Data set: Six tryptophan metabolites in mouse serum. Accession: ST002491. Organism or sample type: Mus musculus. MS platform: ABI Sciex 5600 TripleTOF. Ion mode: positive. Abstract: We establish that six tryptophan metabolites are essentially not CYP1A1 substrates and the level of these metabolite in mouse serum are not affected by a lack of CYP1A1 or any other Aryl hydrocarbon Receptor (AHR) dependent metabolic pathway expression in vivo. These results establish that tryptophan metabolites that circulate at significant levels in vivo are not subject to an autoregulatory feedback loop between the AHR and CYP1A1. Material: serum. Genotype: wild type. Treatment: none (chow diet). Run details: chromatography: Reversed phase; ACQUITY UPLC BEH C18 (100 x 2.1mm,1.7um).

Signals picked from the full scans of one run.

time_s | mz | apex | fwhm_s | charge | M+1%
438 | 935.5420 | 4.7e2 | 13 | 2 | 92
438 | 479.2464 | 4.4e2 | 10 | - | -
438 | 627.8942 | 3.8e2 | 21 | - | -
438 | 683.4288 | 3.7e2 | 18 | - | -
438 | 729.7768 | 3.2e2 | 18 | 3 | 123
438 | 386.2739 | 2.6e2 | 10 | - | -
438 | 688.4213 | 2.5e2 | 21 | - | -
438 | 658.3759 | 2.2e2 | 26 | - | -
438 | 687.4248 | 2.1e2 | 16 | - | -
438 | 725.1161 | 1.8e2 | 10 | - | -
440 | 369.2488 | 4.2e2 | 16 | - | -
440 | 297.1308 | 4.1e2 | 23 | - | -
440 | 766.8003 | 3.1e2 | 13 | - | -
440 | 804.4877 | 3.0e2 | 13 | - | -
440 | 640.7334 | 2.4e2 | 16 | - | -
443 | 976.0727 | 6.4e2 | 16 | 2 | 142
443 | 636.3955 | 4.1e2 | 10 | - | -
443 | 599.7098 | 3.5e2 | 13 | - | -
443 | 767.4682 | 3.1e2 | 13 | - | -
446 | 284.0565 | 1.1e3 | 16 | - | -
446 | 816.4798 | 1.1e3 | 21 | 2 | 101
446 | 760.9469 | 1.0e3 | 21 | 2 | 111
446 | 705.4105 | 9.9e2 | 23 | 2 | 63
446 | 732.4286 | 6.6e2 | 13 | - | -
446 | 673.7526 | 4.3e2 | 13 | 3 | 144
446 | 567.0203 | 3.2e2 | 21 | - | -
448 | 267.1198 | 1.9e3 | 10 | - | -
448 | 601.2669 | 1.4e3 | 8 | - | -
448 | 984.0743 | 1.1e3 | 13 | - | -
448 | 872.0174 | 9.3e2 | 34 | 2 | 99
448 | 253.1038 | 8.9e2 | 16 | - | -
448 | 803.8224 | 7.4e2 | 10 | - | -
448 | 715.4329 | 6.4e2 | 13 | - | -
448 | 677.4182 | 6.0e2 | 18 | - | -
448 | 686.6705 | 5.2e2 | 10 | - | -
448 | 942.5426 | 5.0e2 | 39 | - | -
448 | 880.5108 | 4.9e2 | 10 | - | -
448 | 738.9591 | 4.5e2 | 26 | - | -
448 | 603.3737 | 4.0e2 | 16 | - | -
448 | 922.0460 | 4.0e2 | 21 | - | -
448 | 991.0889 | 3.9e2 | 31 | - | -
448 | 757.4560 | 3.6e2 | 16 | - | -
451 | 604.0453 | 8.1e2 | 16 | - | -
451 | 747.4675 | 7.4e2 | 10 | - | -
451 | 710.4405 | 6.7e2 | 16 | 3 | 133
451 | 714.4359 | 6.3e2 | 13 | - | -
451 | 873.5247 | 6.0e2 | 23 | - | -
451 | 877.8603 | 5.8e2 | 13 | - | -
451 | 714.1855 | 4.0e2 | 13 | - | -
451 | 236.1676 | 3.9e2 | 18 | - | -
453 | 237.1092 | 8.3e2 | 26 | - | -
453 | 391.2817 | 7.7e2 | 26 | - | -
453 | 878.2045 | 4.4e2 | 16 | - | -
453 | 983.0831 | 4.4e2 | 28 | - | -
456 | 197.1163 | 2.1e3 | 10 | - | -
456 | 927.5468 | 9.2e2 | 28 | - | -
456 | 540.1610 | 8.4e2 | 8 | - | -
456 | 185.1146 | 6.8e2 | 18 | - | -
456 | 997.2558 | 6.0e2 | 23 | - | -
456 | 797.4893 | 4.9e2 | 23 | - | -
459 | 928.5473 | 1.6e3 | 10 | - | -
459 | 881.2910 | 1.5e3 | 8 | - | -
459 | 983.5811 | 1.3e3 | 23 | - | -
459 | 678.4259 | 1.2e3 | 13 | 3 | 67
459 | 158.9607 | 1.0e3 | 155 | - | -
459 | 826.1830 | 9.4e2 | 18 | - | -
459 | 641.4029 | 7.8e2 | 13 | - | -
459 | 784.8218 | 7.5e2 | 13 | - | -
459 | 789.8280 | 5.4e2 | 16 | - | -
459 | 755.7158 | 4.2e2 | 18 | - | -
461 | 932.5742 | 1.2e3 | 23 | - | -
461 | 825.4999 | 9.1e2 | 23 | - | -
461 | 885.8651 | 7.8e2 | 23 | - | -
461 | 783.4844 | 7.8e2 | 13 | - | -
461 | 793.4822 | 7.2e2 | 18 | 1 | 60
461 | 863.5343 | 7.0e2 | 23 | - | -
461 | 992.6083 | 6.6e2 | 21 | - | -
461 | 880.7887 | 6.4e2 | 18 | - | -
461 | 820.8687 | 6.4e2 | 26 | - | -
461 | 826.5144 | 6.2e2 | 26 | - | -
461 | 715.1163 | 6.2e2 | 16 | 3 | 143
461 | 752.4629 | 6.1e2 | 16 | 3 | 100
461 | 853.2711 | 5.7e2 | 13 | 2 | 111
461 | 884.5388 | 5.1e2 | 26 | - | -
461 | 727.4527 | 4.6e2 | 13 | - | -
464 | 553.3174 | 1.7e3 | 10 | - | -
464 | 936.5719 | 7.6e2 | 18 | - | -
464 | 789.9811 | 7.4e2 | 10 | - | -
464 | 905.5525 | 5.3e2 | 47 | - | -
464 | 909.5565 | 5.0e2 | 18 | - | -
464 | 796.4817 | 3.8e2 | 18 | - | -
464 | 935.0522 | 3.2e2 | 21 | - | -
466 | 241.1407 | 1.3e3 | 10 | - | -
466 | 811.4954 | 7.1e2 | 10 | - | -
466 | 936.8246 | 6.5e2 | 21 | - | -
466 | 885.5174 | 5.8e2 | 13 | - | -
466 | 789.4927 | 5.4e2 | 13 | - | -
466 | 841.5163 | 5.1e2 | 13 | - | -
466 | 811.2546 | 5.0e2 | 13 | - | -
466 | 877.2897 | 4.7e2 | 13 | - | -
